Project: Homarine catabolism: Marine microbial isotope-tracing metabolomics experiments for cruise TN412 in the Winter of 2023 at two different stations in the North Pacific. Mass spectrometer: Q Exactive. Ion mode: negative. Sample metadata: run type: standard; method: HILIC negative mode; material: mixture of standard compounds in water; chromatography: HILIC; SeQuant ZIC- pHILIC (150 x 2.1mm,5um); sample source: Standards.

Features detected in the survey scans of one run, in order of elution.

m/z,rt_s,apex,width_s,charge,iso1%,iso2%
61.005,1269,5.1e4,8,-,-,-
158.963,1269,4.5e4,43,-,-,-
211.278,1269,4.1e4,9,-,-,-
207.948,1269,3.9e4,10,-,-,-
212.876,1269,3.7e4,10,-,-,-
243.932,1269,3.2e4,6,-,-,-
194.905,1269,2.8e4,13,-,-,-
117.018,1270,5.3e4,71,-,-,-
61.008,1270,3.4e4,9,-,-,-
215.009,1270,3.0e4,4,-,-,-
319.886,1270,2.7e4,11,-,-,-
312.397,1270,6.0e4,11,-,-,-
139.937,1270,4.3e4,17,-,-,-
99.925,1270,3.7e4,9,-,-,-
99.044,1270,3.1e4,4,-,-,-
92.024,1271,1.3e5,22,-,-,-
136.051,1271,1.2e5,18,-,-,-
148.051,1271,1.2e5,19,-,-,-
82.029,1271,1.2e5,18,-,-,-
81.045,1271,9.3e4,14,-,-,-
123.055,1271,8.9e4,12,-,-,-
86.024,1271,8.9e4,23,-,-,-
66.008,1271,8.7e4,17,-,-,-
159.067,1271,7.7e4,11,-,-,-
65.997,1271,7.6e4,20,-,-,-
90.009,1271,7.3e4,7,-,-,-
61.027,1271,6.9e4,17,-,-,-
175.062,1271,6.6e4,16,-,-,-
150.066,1271,6.5e4,12,-,-,-
171.067,1271,6.2e4,6,-,-,-
82.040,1271,5.7e4,25,-,-,-
137.035,1271,5.6e4,23,-,-,-
162.066,1271,5.5e4,8,-,-,-
124.051,1271,5.5e4,14,-,-,-
108.019,1271,5.2e4,14,-,-,-
147.067,1271,5.2e4,13,-,-,-
288.909,1271,4.4e4,6,-,-,-
134.960,1271,4.0e4,6,-,-,-
116.024,1271,3.9e4,12,-,-,-
96.008,1271,3.6e4,20,-,-,-
